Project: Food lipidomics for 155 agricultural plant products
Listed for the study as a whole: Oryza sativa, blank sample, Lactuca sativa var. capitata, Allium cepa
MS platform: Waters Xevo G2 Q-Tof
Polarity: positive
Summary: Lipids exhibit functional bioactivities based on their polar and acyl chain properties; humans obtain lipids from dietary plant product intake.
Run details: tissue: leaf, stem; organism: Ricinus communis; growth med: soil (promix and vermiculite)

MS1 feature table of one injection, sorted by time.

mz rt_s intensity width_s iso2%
898.8439 579 4.1e2 4 -
882.8097 579 3.3e2 2 -
883.8186 580 5.1e2 2 -
125.1067 580 3.8e2 2 -
384.3704 580 3.3e2 4 -
111.0909 580 8.2e2 8 -
301.2140 580 7.0e2 4 -
155.1177 580 5.0e2 5 -
897.8446 580 4.1e2 3 -
716.5098 580 3.4e2 6 -
429.3792 580 4.5e2 2 -
207.1589 580 4.2e2 3 -
884.8468 580 3.4e2 4 -
848.7870 580 2.9e2 4 -
923.8325 581 7.5e2 2 -
1025.8280 581 7.1e2 3 -
882.8212 581 8.5e2 3 -
760.5823 581 6.6e2 3 -
758.5736 581 4.5e2 8 -
1151.9618 581 3.3e2 3 -
1077.9153 581 3.1e2 6 -
740.7268 582 1.5e3 5 -
994.8837 582 1.3e3 6 29
766.7413 582 1.3e3 8 -
147.9268 582 1.2e3 5 -
383.3705 582 1.1e3 6 -
749.6118 582 5.4e2 7 -
1025.9068 582 4.9e2 5 -
741.7033 582 3.4e2 4 -
994.8430 582 6.7e2 5 -
1035.8905 582 6.4e2 4 -
1064.9154 582 5.8e2 8 -
383.3558 582 5.0e2 5 -
251.1911 582 2.9e2 6 -
1111.7447 583 9.2e2 5 -
1035.9138 583 4.9e2 7 -
139.1237 583 4.7e2 8 -
1151.0755 583 4.1e2 5 -
893.5269 583 3.3e2 6 -
747.6074 583 1.9e3 8 -
858.8068 583 1.8e3 7 -
767.7505 583 8.8e2 5 -
996.9029 583 4.8e2 6 -
1034.9022 583 4.4e2 7 -
757.5469 583 4.2e2 4 -
118.0861 583 3.6e2 5 -
1025.8412 584 8.4e2 3 -
880.8299 584 7.3e2 5 -
1090.9276 584 6.7e2 8 -
1003.8233 584 5.8e2 3 -
1136.9505 584 5.4e2 7 -
1034.8648 584 5.1e2 3 -
279.1597 584 3.6e2 11 -
1036.8845 584 3.0e2 6 -
1112.7409 585 1.0e3 5 -
859.8211 585 8.6e2 7 -
1048.9092 585 8.3e2 7 47
199.1724 585 3.3e2 6 -
1112.7566 585 9.8e2 4 -
909.8245 585 9.5e2 3 -
748.6179 585 8.8e2 4 -
1110.7608 585 5.3e2 8 -
1065.9241 585 4.8e2 3 -
396.3682 585 4.4e2 5 -
1023.8879 586 2.0e3 6 -
1090.9059 586 4.3e2 5 -
766.6527 586 3.9e2 4 -
873.5590 586 3.4e2 3 -
1063.8958 586 1.3e3 4 -
1025.8297 586 1.1e3 2 -
427.3754 586 4.4e2 2 -
767.7412 586 3.5e2 2 -
907.8830 587 3.9e2 5 -
880.8562 587 3.8e2 2 -
714.5033 587 3.8e2 5 -
881.8256 587 3.7e2 8 -
537.4353 587 3.4e2 4 -
909.8435 587 3.3e2 4 -
690.5019 588 6.2e2 5 -
429.3697 588 3.1e2 3 -
1024.8909 589 5.7e2 2 -
907.8438 589 7.1e2 5 -
714.4879 589 6.4e2 3 -
873.5866 589 3.9e2 2 -
129.1050 589 3.0e2 4 -
183.1467 590 1.0e3 3 -
1323.2891 590 7.6e2 2 -
1025.8559 590 3.3e2 1 -
858.8292 590 3.2e2 5 -
876.8050 590 3.0e2 2 -
423.3990 590 7.8e2 6 -
167.0339 590 4.5e2 3 -
716.5193 590 4.1e2 6 -
671.6507 590 5.6e2 2 -
125.1087 590 4.2e2 2 -
766.6313 590 4.0e2 1 -
392.2863 590 3.8e2 5 -
537.4387 590 3.6e2 2 -
301.2212 590 4.6e2 2 -
985.9089 590 3.1e2 3 -
970.8581 590 3.1e2 2 -
190.9579 591 9.3e2 6 -
894.5416 591 3.7e2 5 -
155.1150 591 3.4e2 3 -
1332.2541 591 3.0e2 3 -
125.1050 591 2.8e2 4 -
670.6495 591 1.3e3 4 -
932.8578 591 9.4e2 5 -
427.3712 591 8.2e2 2 -
945.8781 591 7.9e2 2 -
1324.2877 591 7.9e2 3 -
423.3878 591 7.4e2 5 -
1376.2827 591 4.4e2 4 -
156.1399 591 3.2e2 2 -
170.1330 591 1.3e3 2 -
1351.2999 591 8.4e2 2 -
142.1213 591 6.1e2 2 -
151.1224 591 5.8e2 1 -
338.3490 591 3.3e2 3 -
697.6714 591 1.4e3 5 -
944.8611 591 1.1e3 2 -
158.1525 591 4.4e2 2 -
1066.9842 591 3.9e2 2 -
756.5510 591 3.6e2 4 -
1307.2429 591 2.9e2 4 -
1323.2676 592 9.0e2 3 -
423.4138 592 3.5e2 2 -
910.8308 592 1.2e3 5 -
1349.2800 592 1.1e3 5 -
149.9311 592 1.0e3 8 -
1376.3096 592 5.4e2 4 -
424.4073 592 3.3e2 1 -
699.6837 592 2.9e2 1 -
147.9314 592 1.3e3 8 -
1349.2542 592 9.5e2 3 -
934.8658 592 7.3e2 1 -
946.8793 592 3.4e2 2 -
1501.4067 592 2.9e2 2 -
129.1018 593 5.6e2 3 -
1061.8806 593 4.5e2 2 -
1066.9719 593 3.9e2 2 -
737.6944 593 3.8e2 2 -
118.0847 593 2.9e2 2 -
712.4793 593 2.9e2 2 -
171.1506 593 8.6e2 3 -
698.6739 593 4.8e2 4 -
1352.2814 593 3.6e2 2 -
688.4700 593 4.7e2 2 -
912.8383 593 7.4e2 3 -
151.1209 593 5.5e2 1 -
171.1463 593 5.1e2 2 -
156.1371 593 3.2e2 2 -
301.2161 594 7.0e2 6 -
1375.3023 594 5.9e2 3 -
128.1066 594 5.3e2 4 -
911.8593 594 3.2e2 3 -
427.3798 594 6.4e2 5 -
944.8746 594 4.5e2 2 -
1067.9798 594 3.9e2 2 -
1351.3007 594 3.7e2 2 -
738.7263 594 2.8e2 2 -
690.4905 594 7.9e2 3 -
536.4451 594 6.9e2 4 -
971.8992 594 4.7e2 3 -
167.0372 594 3.7e2 3 -
970.8795 594 7.2e2 5 -
190.9613 594 5.2e2 2 -
1323.2886 594 4.5e2 1 -
932.8677 595 1.8e3 5 -
711.6795 595 4.7e2 1 -
114.0907 595 4.4e2 14 -
893.5200 595 3.0e2 3 -
155.1196 595 2.9e2 3 -
872.5774 595 9.1e2 8 -
1324.2709 595 4.2e2 1 -
716.5156 596 5.0e2 2 -
859.7853 596 1.5e3 2 -
940.8631 596 6.2e2 2 -
155.1144 596 3.7e2 2 -
690.5124 596 4.9e2 4 -
1034.8909 596 3.8e2 7 -
926.8601 596 3.6e2 2 -
860.8098 597 5.0e2 4 -
940.8915 597 3.9e2 2 -
960.8754 597 3.9e2 3 -
900.8402 597 1.5e3 4 -
696.6762 597 5.5e2 2 -
537.4406 597 5.5e2 3 -
1502.4232 597 4.2e2 2 -
894.8341 597 3.7e2 2 -
846.8040 597 3.4e2 2 -
989.7050 597 4.1e2 3 -
1008.8924 598 1.7e3 4 30
149.9286 598 1.0e3 5 -
207.1590 598 9.4e2 2 -
125.1082 598 4.4e2 7 -
235.1673 598 3.6e2 2 -
167.0342 598 3.6e2 2 -
691.5166 598 3.4e2 2 -
838.7805 598 2.8e2 1 -
